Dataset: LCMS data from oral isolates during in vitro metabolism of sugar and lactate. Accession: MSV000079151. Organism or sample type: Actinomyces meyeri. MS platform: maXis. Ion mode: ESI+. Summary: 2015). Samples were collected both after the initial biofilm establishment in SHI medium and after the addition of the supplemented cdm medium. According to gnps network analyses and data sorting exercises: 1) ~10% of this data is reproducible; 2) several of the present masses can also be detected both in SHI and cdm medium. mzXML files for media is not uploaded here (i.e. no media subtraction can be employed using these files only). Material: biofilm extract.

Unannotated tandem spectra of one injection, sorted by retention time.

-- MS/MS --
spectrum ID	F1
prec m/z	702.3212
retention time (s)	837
116.054 -> 5
123.069 -> 4
137.078 -> 8
150.123 -> 15
152.061 -> 5
152.152 -> 5
156.137 -> 10
172.111 -> 12
178.119 -> 6
210.087 -> 13
211.091 -> 4
212.104 -> 22
226.950 -> 7
236.056 -> 5
278.156 -> 6
294.093 -> 5
310.120 -> 36
311.122 -> 8
312.112 -> 7
333.184 -> 5
341.089 -> 6
342.093 -> 75
343.094 -> 10
344.089 -> 20
347.172 -> 5
352.336 -> 5
371.163 -> 7
398.285 -> 4
430.909 -> 7
498.224 -> 7
698.948 -> 4
699.483 -> 6
699.581 -> 6
700.297 -> 5
700.604 -> 5
702.312 -> 100

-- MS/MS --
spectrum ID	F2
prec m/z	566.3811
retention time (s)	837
116.047 -> 20
128.172 -> 17
135.005 -> 17
136.108 -> 44
137.128 -> 18
149.092 -> 18
150.126 -> 100
151.126 -> 20
153.138 -> 20
156.135 -> 33
158.964 -> 39
217.106 -> 18
226.945 -> 40
263.133 -> 18
270.108 -> 87
273.164 -> 26
275.117 -> 17
282.308 -> 17
287.149 -> 29
299.157 -> 19
315.197 -> 18
317.250 -> 20
319.163 -> 17
321.161 -> 20
362.922 -> 46
415.312 -> 19
430.907 -> 24
453.094 -> 19
521.270 -> 18
529.246 -> 19
536.249 -> 22
563.349 -> 21
564.351 -> 37
564.437 -> 28
564.509 -> 30
564.617 -> 29

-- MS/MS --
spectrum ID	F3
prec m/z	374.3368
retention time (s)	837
122.020 -> 11
167.990 -> 7
205.005 -> 8
265.190 -> 8
286.179 -> 7
289.143 -> 9
304.968 -> 9
305.152 -> 7
306.140 -> 9
309.209 -> 11
355.321 -> 6
372.023 -> 5
372.178 -> 7
372.256 -> 18
372.326 -> 8
372.384 -> 9
374.331 -> 100

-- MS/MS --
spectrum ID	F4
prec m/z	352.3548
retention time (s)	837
86.093 -> 3
130.160 -> 4
144.135 -> 5
148.935 -> 4
150.124 -> 5
156.130 -> 3
158.962 -> 6
170.091 -> 2
177.972 -> 3
177.991 -> 3
184.163 -> 3
214.959 -> 4
216.921 -> 6
217.033 -> 3
222.904 -> 4
224.136 -> 4
226.944 -> 4
242.248 -> 9
249.126 -> 3
270.283 -> 3
273.167 -> 3
286.998 -> 6
298.256 -> 3
298.307 -> 3
299.310 -> 3
309.118 -> 2
309.219 -> 3
309.321 -> 3
310.301 -> 4
337.111 -> 3
349.173 -> 3
350.193 -> 12
350.295 -> 16
350.782 -> 2
352.351 -> 100

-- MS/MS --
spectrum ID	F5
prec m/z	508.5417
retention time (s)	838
102.088 -> 2
133.099 -> 2
172.111 -> 8
181.156 -> 2
200.139 -> 2
204.087 -> 3
228.173 -> 2
243.935 -> 3
255.086 -> 2
256.259 -> 14
257.264 -> 3
270.306 -> 2
282.307 -> 2
283.992 -> 2
284.289 -> 16
287.315 -> 2
296.293 -> 3
318.003 -> 5
319.018 -> 2
464.111 -> 2
464.355 -> 2
465.359 -> 13
466.320 -> 3
466.360 -> 4
467.165 -> 2
467.320 -> 4
469.336 -> 9
469.490 -> 2
471.101 -> 2
489.395 -> 2
505.327 -> 2
505.419 -> 2
506.384 -> 2
506.461 -> 3
506.512 -> 2
508.535 -> 100

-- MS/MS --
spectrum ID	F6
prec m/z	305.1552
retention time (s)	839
96.080 -> 5
200.984 -> 5
285.019 -> 6
285.183 -> 5
288.145 -> 5
289.190 -> 5
301.174 -> 2
303.097 -> 7
303.135 -> 5
305.152 -> 100

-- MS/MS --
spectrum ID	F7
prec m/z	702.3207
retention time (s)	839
116.050 -> 12
150.125 -> 14
158.961 -> 17
164.141 -> 10
171.141 -> 8
172.109 -> 9
180.135 -> 11
197.968 -> 9
212.102 -> 9
217.102 -> 19
226.953 -> 17
229.148 -> 8
251.106 -> 9
278.154 -> 15
292.026 -> 8
310.121 -> 24
314.071 -> 11
315.943 -> 11
326.058 -> 9
335.214 -> 13
342.091 -> 40
343.093 -> 8
344.081 -> 10
371.154 -> 10
374.056 -> 11
430.900 -> 14
457.290 -> 9
458.073 -> 10
572.427 -> 8
577.510 -> 11
637.311 -> 9
698.595 -> 9
699.383 -> 9
699.451 -> 11
700.343 -> 24
702.312 -> 100

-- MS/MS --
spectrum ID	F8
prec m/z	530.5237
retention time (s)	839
116.052 -> 28
132.986 -> 37
136.112 -> 30
150.122 -> 69
158.965 -> 71
174.091 -> 41
204.092 -> 30
211.061 -> 38
226.947 -> 74
247.081 -> 28
265.956 -> 29
279.276 -> 31
282.264 -> 30
315.010 -> 31
326.896 -> 34
329.182 -> 36
363.175 -> 28
397.230 -> 31
406.216 -> 32
446.375 -> 28
461.324 -> 58
463.348 -> 100
464.085 -> 29
464.353 -> 30
487.329 -> 34
488.137 -> 30
491.323 -> 40
491.369 -> 31
492.314 -> 55
493.352 -> 29
527.315 -> 42
527.370 -> 43
527.418 -> 42
528.381 -> 38
528.421 -> 71
528.454 -> 29

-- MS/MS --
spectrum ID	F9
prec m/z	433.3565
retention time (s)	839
150.124 -> 5
152.973 -> 4
158.962 -> 5
167.990 -> 6
169.075 -> 4
172.111 -> 5
177.047 -> 4
184.888 -> 9
195.993 -> 5
198.128 -> 5
211.147 -> 6
212.109 -> 5
226.949 -> 21
227.095 -> 4
227.950 -> 6
228.949 -> 4
236.191 -> 4
257.932 -> 5
265.258 -> 6
287.170 -> 5
291.105 -> 4
294.231 -> 6
327.227 -> 4
344.669 -> 5
373.333 -> 8
379.263 -> 4
391.097 -> 4
392.192 -> 4
393.309 -> 6
430.355 -> 5
430.978 -> 4
431.323 -> 33
431.356 -> 9
431.420 -> 4
431.466 -> 4
433.355 -> 100

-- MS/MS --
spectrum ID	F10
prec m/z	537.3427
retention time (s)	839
135.100 -> 6
136.110 -> 7
139.072 -> 5
140.137 -> 5
146.000 -> 6
150.125 -> 19
151.127 -> 7
158.963 -> 6
172.112 -> 7
234.030 -> 5
238.177 -> 6
238.238 -> 6
240.267 -> 6
247.120 -> 6
253.138 -> 8
265.957 -> 5
284.285 -> 16
285.299 -> 6
303.184 -> 5
310.294 -> 5
336.923 -> 6
394.169 -> 5
448.223 -> 6
459.309 -> 6
473.364 -> 7
493.346 -> 7
494.345 -> 5
495.286 -> 9
495.356 -> 7
495.587 -> 6
496.225 -> 6
497.299 -> 6
497.330 -> 6
535.387 -> 8
537.338 -> 100

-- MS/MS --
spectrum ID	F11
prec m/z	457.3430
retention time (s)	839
109.097 -> 12
121.098 -> 16
157.089 -> 17
177.050 -> 14
177.163 -> 13
184.977 -> 16
187.146 -> 15
191.173 -> 14
195.083 -> 12
217.192 -> 22
224.094 -> 12
228.176 -> 11
233.221 -> 12
242.186 -> 14
243.933 -> 13
295.160 -> 14
301.181 -> 13
348.355 -> 14
371.286 -> 13
386.988 -> 14
409.335 -> 16
411.372 -> 17
414.140 -> 12
414.371 -> 13
415.287 -> 16
417.310 -> 28
418.249 -> 12
418.313 -> 23
419.326 -> 18
420.323 -> 12
438.285 -> 11
450.049 -> 11
454.317 -> 14
454.375 -> 12
454.425 -> 15
455.323 -> 100

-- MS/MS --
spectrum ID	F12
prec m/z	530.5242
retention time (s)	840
116.052 -> 8
124.086 -> 6
135.002 -> 4
136.105 -> 5
150.126 -> 14
151.062 -> 4
216.915 -> 4
226.948 -> 5
251.062 -> 4
260.939 -> 4
276.105 -> 4
282.277 -> 4
295.177 -> 4
300.198 -> 4
312.282 -> 4
391.846 -> 4
395.874 -> 5
461.320 -> 6
462.098 -> 4
463.343 -> 10
465.227 -> 4
487.144 -> 4
487.205 -> 4
487.349 -> 4
488.141 -> 4
488.282 -> 4
489.321 -> 6
491.305 -> 5
493.341 -> 6
509.348 -> 6
522.358 -> 4
527.399 -> 4
528.376 -> 4
528.438 -> 8
528.542 -> 4
530.516 -> 100

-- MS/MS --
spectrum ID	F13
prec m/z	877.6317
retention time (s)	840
116.045 -> 10
134.997 -> 10
172.110 -> 22
173.116 -> 10
226.947 -> 12
229.082 -> 9
255.929 -> 9
265.967 -> 11
269.943 -> 10
270.965 -> 18
284.905 -> 12
286.024 -> 10
288.024 -> 9
319.099 -> 13
327.998 -> 10
365.127 -> 10
368.340 -> 9
371.214 -> 9
421.340 -> 11
433.320 -> 13
433.358 -> 10
453.336 -> 10
464.373 -> 11
471.095 -> 33
472.097 -> 22
473.085 -> 21
477.367 -> 9
485.309 -> 9
532.863 -> 9
629.518 -> 9
670.887 -> 9
674.614 -> 9
719.443 -> 12
844.579 -> 9
875.606 -> 13
877.625 -> 100

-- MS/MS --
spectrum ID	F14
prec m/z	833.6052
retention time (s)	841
151.145 -> 2
156.041 -> 2
172.115 -> 2
173.075 -> 5
175.130 -> 2
209.123 -> 2
210.186 -> 2
218.090 -> 2
226.945 -> 4
232.119 -> 2
272.164 -> 2
310.287 -> 2
440.943 -> 2
448.291 -> 3
465.325 -> 2
473.093 -> 3
475.938 -> 2
489.100 -> 2
517.394 -> 3
534.463 -> 2
555.264 -> 3
579.951 -> 3
617.452 -> 3
618.947 -> 2
652.595 -> 3
661.425 -> 2
720.425 -> 2
765.410 -> 2
767.516 -> 2
781.483 -> 2
797.914 -> 2
812.206 -> 2
830.556 -> 2
831.163 -> 2
831.580 -> 5
833.596 -> 100

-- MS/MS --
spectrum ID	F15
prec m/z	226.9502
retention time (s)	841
102.111 -> 47
111.114 -> 56
113.002 -> 32
128.141 -> 61
146.944 -> 56
158.965 -> 100
159.088 -> 27
166.061 -> 38
167.058 -> 38
167.143 -> 53
168.068 -> 45
184.096 -> 44
184.204 -> 33
185.099 -> 33
185.199 -> 44
211.122 -> 48
212.130 -> 48
225.135 -> 46
225.198 -> 65

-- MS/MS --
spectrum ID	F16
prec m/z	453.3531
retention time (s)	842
135.002 -> 4
141.076 -> 5
158.958 -> 4
167.988 -> 5
173.131 -> 6
175.056 -> 5
184.880 -> 4
198.184 -> 5
202.162 -> 4
226.945 -> 4
233.917 -> 6
236.142 -> 5
237.140 -> 5
248.088 -> 5
250.914 -> 6
267.047 -> 5
275.177 -> 4
280.108 -> 5
282.270 -> 8
283.284 -> 9
284.864 -> 5
299.274 -> 4
309.216 -> 5
363.319 -> 5
384.197 -> 4
385.060 -> 6
407.324 -> 4
409.340 -> 7
419.316 -> 5
450.341 -> 11
450.379 -> 4
451.186 -> 4
451.293 -> 7
451.361 -> 37
451.440 -> 4
453.347 -> 100

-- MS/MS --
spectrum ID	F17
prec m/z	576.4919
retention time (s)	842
136.111 -> 2
150.123 -> 5
233.149 -> 2
240.190 -> 2
243.206 -> 2
254.246 -> 3
255.241 -> 2
270.185 -> 2
271.241 -> 2
283.264 -> 3
284.257 -> 2
289.177 -> 2
290.142 -> 2
303.978 -> 2
323.249 -> 9
324.250 -> 3
348.156 -> 3
396.290 -> 2
410.298 -> 2
431.313 -> 2
437.885 -> 2
451.338 -> 2
453.158 -> 2
509.347 -> 3
513.125 -> 2
533.314 -> 2
534.327 -> 2
534.555 -> 2
535.365 -> 2
537.337 -> 3
569.707 -> 2
573.479 -> 2
574.315 -> 3
574.398 -> 4
574.472 -> 2
576.486 -> 100

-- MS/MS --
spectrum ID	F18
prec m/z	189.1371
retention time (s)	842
79.073 -> 6
121.088 -> 8
132.081 -> 19
134.093 -> 69
135.098 -> 14
136.107 -> 8
146.078 -> 11
147.947 -> 9
148.117 -> 10
149.117 -> 69
150.120 -> 19
153.074 -> 10
157.074 -> 7
158.096 -> 13
159.087 -> 7
160.108 -> 16
161.100 -> 10
163.117 -> 8
171.087 -> 11
172.093 -> 7
173.105 -> 11
174.111 -> 12
174.122 -> 9
175.101 -> 5
175.130 -> 10
189.136 -> 100

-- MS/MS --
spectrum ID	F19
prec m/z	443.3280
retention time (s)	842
116.052 -> 51
135.115 -> 25
143.060 -> 36
150.124 -> 33
152.010 -> 30
158.963 -> 24
167.998 -> 25
172.116 -> 61
173.068 -> 29
174.107 -> 24
179.182 -> 34
226.942 -> 29
227.170 -> 32
229.196 -> 24
234.033 -> 27
255.200 -> 25
262.227 -> 26
297.270 -> 24
306.283 -> 24
309.979 -> 31
335.279 -> 36
357.301 -> 32
374.992 -> 34
395.340 -> 25
397.341 -> 28
399.366 -> 30
401.015 -> 66
403.453 -> 25
404.009 -> 28
423.348 -> 30
439.732 -> 28
441.214 -> 34
441.294 -> 50
441.366 -> 28
441.403 -> 36
443.323 -> 100

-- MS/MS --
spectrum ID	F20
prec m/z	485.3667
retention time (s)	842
107.968 -> 11
116.053 -> 22
172.111 -> 20
173.115 -> 15
187.119 -> 11
206.097 -> 10
226.942 -> 12
265.956 -> 10
282.276 -> 30
283.238 -> 10
283.282 -> 10
286.267 -> 11
300.225 -> 9
350.294 -> 10
417.311 -> 9
421.332 -> 11
425.386 -> 10
441.305 -> 14
442.297 -> 13
443.102 -> 11
443.326 -> 65
444.150 -> 11
444.324 -> 12
445.334 -> 55
446.333 -> 18
446.369 -> 16
447.338 -> 9
447.346 -> 16
467.324 -> 18
482.339 -> 13
482.390 -> 18
482.459 -> 22
483.365 -> 23
483.398 -> 18
483.448 -> 10
485.362 -> 100

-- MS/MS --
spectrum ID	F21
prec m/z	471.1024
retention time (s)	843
95.081 -> 8
116.051 -> 9
117.050 -> 8
128.140 -> 7
148.020 -> 8
150.961 -> 8
172.112 -> 44
173.117 -> 7
189.158 -> 8
192.131 -> 7
206.121 -> 8
222.224 -> 8
252.186 -> 7
268.122 -> 9
270.974 -> 11
283.181 -> 9
286.031 -> 13
288.026 -> 7
336.917 -> 7
409.383 -> 11
426.935 -> 7
430.307 -> 13
431.324 -> 51
432.325 -> 7
432.384 -> 8
433.338 -> 21
449.332 -> 9
453.308 -> 10
468.329 -> 12
468.389 -> 17
468.431 -> 8
468.446 -> 8
469.331 -> 32
469.379 -> 27
469.449 -> 8
471.097 -> 100

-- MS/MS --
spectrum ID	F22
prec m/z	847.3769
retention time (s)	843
106.964 -> 9
149.016 -> 9
150.124 -> 27
156.130 -> 8
172.113 -> 19
173.076 -> 9
197.979 -> 9
243.064 -> 10
267.065 -> 17
268.077 -> 18
269.076 -> 13
276.046 -> 11
356.034 -> 9
396.227 -> 12
434.367 -> 8
436.857 -> 9
440.112 -> 9
455.174 -> 65
456.182 -> 21
457.168 -> 16
464.051 -> 10
465.357 -> 11
471.094 -> 11
487.146 -> 100
488.149 -> 23
489.141 -> 20
490.147 -> 16
510.289 -> 9
574.114 -> 8
576.487 -> 10
697.463 -> 13
814.507 -> 11
844.580 -> 20
844.996 -> 9
845.059 -> 22
845.570 -> 19

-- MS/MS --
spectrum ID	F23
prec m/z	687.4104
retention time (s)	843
122.099 -> 7
134.093 -> 7
137.115 -> 9
150.126 -> 27
158.968 -> 7
163.077 -> 7
164.924 -> 7
217.102 -> 8
229.847 -> 7
238.069 -> 8
283.271 -> 7
284.025 -> 7
290.139 -> 6
325.215 -> 9
328.889 -> 7
341.297 -> 7
349.263 -> 7
367.214 -> 6
369.322 -> 7
387.163 -> 7
466.421 -> 7
487.144 -> 7
508.923 -> 8
550.963 -> 7
554.313 -> 7
576.480 -> 8
583.422 -> 7
619.515 -> 34
620.521 -> 21
643.405 -> 7
644.016 -> 7
670.414 -> 8
684.422 -> 7
684.497 -> 9
685.422 -> 19
687.401 -> 100

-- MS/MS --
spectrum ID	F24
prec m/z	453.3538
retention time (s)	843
116.049 -> 30
116.144 -> 16
135.113 -> 13
154.011 -> 16
156.143 -> 15
157.097 -> 19
161.128 -> 12
166.007 -> 12
173.068 -> 15
173.126 -> 13
185.132 -> 18
199.174 -> 15
201.060 -> 13
201.159 -> 14
216.913 -> 14
244.076 -> 14
270.964 -> 13
271.157 -> 13
282.277 -> 15
285.039 -> 17
317.906 -> 16
409.331 -> 19
410.346 -> 16
411.254 -> 12
411.343 -> 13
413.259 -> 16
414.201 -> 12
414.373 -> 15
434.261 -> 16
435.373 -> 13
450.313 -> 18
450.354 -> 14
451.294 -> 13
451.347 -> 19
451.410 -> 15
453.353 -> 100

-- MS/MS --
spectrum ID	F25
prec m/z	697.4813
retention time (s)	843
101.082 -> 3
109.105 -> 7
127.037 -> 5
135.104 -> 4
145.143 -> 3
149.119 -> 3
150.123 -> 5
151.128 -> 3
172.115 -> 3
185.040 -> 3
212.102 -> 3
219.102 -> 3
257.203 -> 7
257.228 -> 3
285.184 -> 4
292.295 -> 3
342.090 -> 4
357.192 -> 3
394.881 -> 3
401.252 -> 3
441.235 -> 14
442.248 -> 4
443.328 -> 3
446.308 -> 4
447.291 -> 3
457.301 -> 4
462.304 -> 3
465.368 -> 3
497.300 -> 17
520.502 -> 3
650.385 -> 3
694.382 -> 8
695.382 -> 4
695.493 -> 3
695.622 -> 3
697.473 -> 100

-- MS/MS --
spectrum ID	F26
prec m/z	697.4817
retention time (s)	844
109.103 -> 3
117.048 -> 2
127.039 -> 3
128.889 -> 3
145.048 -> 2
146.048 -> 2
150.126 -> 5
173.128 -> 3
189.133 -> 3
212.208 -> 3
217.099 -> 4
226.947 -> 2
237.176 -> 3
257.206 -> 6
259.212 -> 2
262.062 -> 3
264.261 -> 3
271.166 -> 3
342.095 -> 3
371.990 -> 3
419.259 -> 5
420.270 -> 3
431.224 -> 3
441.238 -> 21
442.240 -> 8
444.260 -> 2
457.300 -> 4
461.880 -> 3
476.306 -> 2
495.414 -> 2
497.299 -> 9
507.307 -> 2
694.376 -> 10
694.622 -> 4
695.386 -> 7
697.472 -> 100

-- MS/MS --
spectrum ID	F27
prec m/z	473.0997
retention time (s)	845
107.963 -> 10
116.049 -> 34
129.983 -> 9
134.999 -> 13
154.157 -> 12
158.960 -> 13
172.114 -> 63
173.119 -> 12
191.060 -> 10
200.947 -> 18
206.098 -> 13
206.890 -> 10
208.120 -> 13
232.167 -> 13
245.823 -> 12
252.138 -> 12
268.020 -> 10
270.971 -> 15
273.177 -> 12
283.274 -> 10
336.943 -> 11
427.395 -> 10
430.284 -> 11
431.321 -> 18
432.321 -> 17
433.336 -> 17
434.344 -> 17
453.306 -> 10
469.335 -> 10
470.339 -> 20
470.457 -> 18
471.096 -> 100
471.153 -> 12
471.238 -> 10
471.325 -> 48
471.404 -> 10

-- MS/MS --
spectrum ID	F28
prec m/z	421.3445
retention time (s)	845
107.088 -> 13
121.103 -> 12
149.041 -> 11
149.131 -> 11
153.086 -> 14
158.964 -> 12
161.132 -> 17
163.148 -> 10
171.118 -> 9
172.111 -> 14
187.141 -> 11
189.131 -> 12
201.156 -> 11
209.133 -> 13
210.139 -> 12
216.913 -> 29
217.174 -> 10
218.913 -> 11
230.149 -> 9
277.191 -> 10
281.225 -> 10
283.261 -> 10
285.218 -> 11
317.324 -> 9
321.136 -> 13
358.973 -> 10
359.252 -> 15
393.222 -> 9
401.190 -> 11
403.320 -> 12
418.335 -> 10
419.165 -> 12
419.261 -> 9
419.329 -> 55
419.377 -> 15
421.338 -> 100

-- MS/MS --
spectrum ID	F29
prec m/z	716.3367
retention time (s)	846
116.071 -> 5
150.124 -> 11
156.135 -> 11
168.062 -> 5
172.111 -> 7
177.116 -> 5
210.086 -> 12
212.106 -> 8
226.958 -> 8
230.108 -> 5
239.958 -> 7
244.082 -> 8
292.162 -> 8
294.091 -> 8
300.138 -> 7
310.890 -> 5
322.114 -> 8
324.135 -> 23
325.143 -> 6
326.062 -> 8
334.143 -> 5
341.164 -> 5
355.101 -> 7
356.107 -> 59
357.110 -> 16
358.104 -> 9
479.295 -> 6
511.235 -> 7
511.984 -> 5
512.242 -> 7
528.342 -> 5
542.966 -> 5
574.982 -> 5
713.514 -> 6
714.182 -> 5
716.326 -> 100

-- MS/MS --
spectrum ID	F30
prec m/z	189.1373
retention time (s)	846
108.899 -> 9
116.047 -> 7
116.949 -> 8
134.094 -> 53
135.099 -> 17
145.078 -> 7
148.107 -> 6
149.116 -> 54
150.119 -> 12
154.060 -> 10
157.089 -> 8
159.093 -> 8
172.080 -> 10
172.106 -> 11
173.101 -> 8
174.113 -> 8
187.081 -> 7
187.116 -> 8
187.190 -> 8
189.135 -> 100

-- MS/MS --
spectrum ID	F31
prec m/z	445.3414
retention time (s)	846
111.112 -> 17
116.053 -> 26
135.009 -> 15
138.132 -> 14
151.130 -> 12
169.106 -> 13
172.113 -> 11
181.127 -> 13
192.098 -> 11
204.082 -> 11
222.179 -> 12
226.944 -> 15
238.054 -> 16
240.084 -> 12
243.942 -> 35
281.216 -> 20
282.220 -> 13
282.280 -> 14
336.987 -> 10
399.215 -> 10
399.350 -> 11
401.381 -> 11
403.014 -> 23
404.015 -> 11
405.106 -> 11
407.325 -> 21
409.302 -> 12
416.663 -> 10
424.987 -> 12
428.325 -> 10
442.330 -> 10
442.436 -> 20
443.324 -> 66
443.381 -> 10
443.437 -> 24
445.335 -> 100

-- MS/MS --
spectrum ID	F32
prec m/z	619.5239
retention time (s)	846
116.047 -> 21
136.110 -> 38
150.124 -> 78
157.141 -> 18
172.115 -> 32
173.076 -> 28
266.917 -> 18
267.938 -> 22
269.008 -> 18
283.204 -> 17
286.937 -> 18
287.203 -> 18
289.931 -> 35
291.916 -> 18
300.001 -> 19
302.245 -> 18
322.285 -> 19
325.169 -> 18
333.938 -> 17
341.183 -> 18
371.960 -> 27
382.245 -> 26
393.961 -> 37
415.969 -> 19
475.992 -> 30
477.982 -> 39
539.995 -> 53
558.007 -> 20
559.017 -> 18
580.229 -> 18
600.440 -> 18
616.468 -> 32
617.410 -> 36
617.443 -> 44
617.554 -> 21
619.515 -> 100

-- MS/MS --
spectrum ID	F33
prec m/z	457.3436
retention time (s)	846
149.130 -> 19
167.985 -> 20
176.060 -> 18
176.108 -> 19
190.120 -> 15
226.211 -> 16
226.946 -> 18
231.098 -> 23
251.018 -> 20
271.223 -> 18
300.283 -> 22
305.169 -> 17
310.312 -> 15
311.301 -> 18
319.198 -> 17
320.850 -> 21
352.292 -> 21
356.338 -> 17
359.350 -> 22
375.312 -> 16
387.986 -> 14
406.356 -> 14
413.148 -> 16
413.366 -> 20
415.328 -> 23
417.305 -> 23
418.994 -> 19
419.325 -> 21
421.352 -> 18
441.235 -> 19
442.331 -> 15
453.263 -> 30
454.383 -> 38
455.322 -> 100
455.403 -> 15
455.441 -> 19

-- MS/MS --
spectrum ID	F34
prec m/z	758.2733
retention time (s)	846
135.101 -> 24
150.124 -> 36
156.134 -> 88
173.105 -> 19
210.094 -> 19
245.087 -> 21
259.105 -> 21
291.010 -> 22
301.150 -> 24
328.185 -> 19
423.146 -> 40
439.982 -> 22
457.278 -> 80
458.289 -> 19
459.300 -> 26
483.902 -> 27
505.381 -> 22
526.290 -> 21
568.165 -> 30
569.158 -> 24
588.388 -> 20
619.491 -> 23
619.520 -> 100
620.506 -> 34
629.231 -> 20
643.228 -> 20
657.198 -> 19
688.604 -> 73
689.606 -> 43
697.468 -> 36
700.490 -> 20
711.929 -> 20
755.476 -> 20
756.277 -> 48
756.371 -> 23
758.266 -> 31

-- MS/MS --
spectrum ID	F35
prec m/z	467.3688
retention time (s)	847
116.050 -> 5
120.084 -> 5
129.983 -> 3
134.999 -> 4
151.147 -> 3
163.143 -> 5
167.016 -> 3
172.085 -> 4
172.113 -> 4
173.115 -> 3
183.192 -> 4
215.088 -> 4
217.185 -> 4
226.948 -> 5
245.221 -> 3
258.127 -> 3
265.954 -> 3
309.247 -> 3
400.365 -> 4
407.352 -> 3
421.318 -> 4
421.351 -> 7
422.284 -> 3
422.345 -> 3
423.358 -> 4
425.373 -> 3
426.150 -> 4
429.312 -> 3
436.353 -> 3
449.327 -> 4
464.115 -> 5
464.340 -> 7
465.213 -> 4
465.362 -> 31
465.471 -> 4
467.363 -> 100

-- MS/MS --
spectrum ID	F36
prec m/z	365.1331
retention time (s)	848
135.113 -> 12
150.119 -> 7
158.961 -> 9
170.146 -> 10
173.113 -> 9
177.999 -> 6
214.213 -> 10
226.943 -> 14
244.098 -> 9
252.872 -> 11
282.979 -> 10
312.317 -> 8
322.174 -> 7
325.217 -> 10
326.209 -> 9
327.227 -> 8
331.221 -> 6
349.333 -> 6
362.310 -> 6
363.181 -> 9
363.250 -> 7
365.130 -> 100

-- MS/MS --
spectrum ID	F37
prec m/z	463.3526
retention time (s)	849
128.147 -> 9
135.003 -> 11
159.961 -> 12
168.998 -> 14
191.068 -> 8
195.056 -> 12
226.945 -> 10
239.114 -> 11
260.926 -> 10
261.206 -> 8
268.956 -> 11
270.313 -> 12
295.126 -> 11
324.881 -> 13
327.231 -> 10
333.245 -> 9
338.267 -> 14
387.410 -> 11
406.321 -> 9
419.316 -> 9
420.333 -> 12
421.336 -> 30
422.351 -> 20
423.145 -> 12
438.093 -> 8
443.307 -> 11
443.336 -> 10
445.326 -> 11
446.363 -> 9
460.363 -> 11
460.410 -> 20
461.330 -> 100
461.370 -> 42

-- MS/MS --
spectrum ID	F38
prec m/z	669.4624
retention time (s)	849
150.125 -> 54
156.133 -> 8
172.111 -> 21
173.121 -> 9
226.950 -> 9
264.264 -> 15
305.235 -> 9
311.150 -> 9
312.201 -> 8
313.271 -> 8
383.129 -> 8
385.173 -> 8
388.273 -> 8
436.004 -> 8
452.311 -> 9
462.903 -> 10
464.098 -> 10
465.320 -> 11
466.101 -> 33
467.108 -> 24
468.097 -> 31
483.343 -> 8
599.427 -> 9
627.497 -> 8
666.317 -> 8
666.401 -> 9
666.475 -> 12
666.492 -> 8
666.510 -> 8
667.343 -> 15
667.503 -> 14
669.455 -> 100

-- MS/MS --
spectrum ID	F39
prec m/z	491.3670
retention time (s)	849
116.054 -> 7
161.128 -> 3
167.995 -> 2
172.110 -> 3
175.145 -> 2
190.123 -> 2
206.098 -> 5
209.095 -> 2
226.945 -> 2
256.260 -> 3
270.303 -> 3
270.971 -> 2
285.920 -> 2
321.161 -> 2
322.060 -> 2
332.236 -> 3
338.948 -> 2
354.369 -> 2
446.359 -> 2
447.353 -> 2
448.278 -> 3
448.359 -> 3
449.361 -> 2
450.354 -> 2
450.385 -> 3
451.342 -> 4
452.154 -> 2
453.319 -> 2
472.427 -> 3
477.363 -> 3
488.365 -> 3
488.378 -> 3
489.319 -> 5
489.362 -> 3
489.411 -> 3
491.361 -> 100

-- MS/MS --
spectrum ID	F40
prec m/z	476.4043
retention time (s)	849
104.997 -> 11
116.049 -> 12
128.141 -> 11
134.999 -> 13
135.081 -> 12
150.126 -> 8
163.064 -> 12
169.135 -> 8
169.987 -> 11
172.116 -> 22
173.113 -> 13
177.042 -> 9
189.142 -> 9
206.098 -> 14
216.916 -> 12
229.923 -> 9
234.042 -> 11
270.971 -> 27
282.277 -> 14
289.028 -> 9
310.305 -> 58
311.307 -> 11
342.176 -> 8
407.336 -> 11
421.299 -> 9
432.343 -> 14
433.339 -> 35
434.341 -> 24
435.356 -> 13
436.399 -> 10
472.003 -> 9
473.293 -> 10
473.397 -> 14
474.100 -> 23
474.395 -> 18
476.401 -> 100
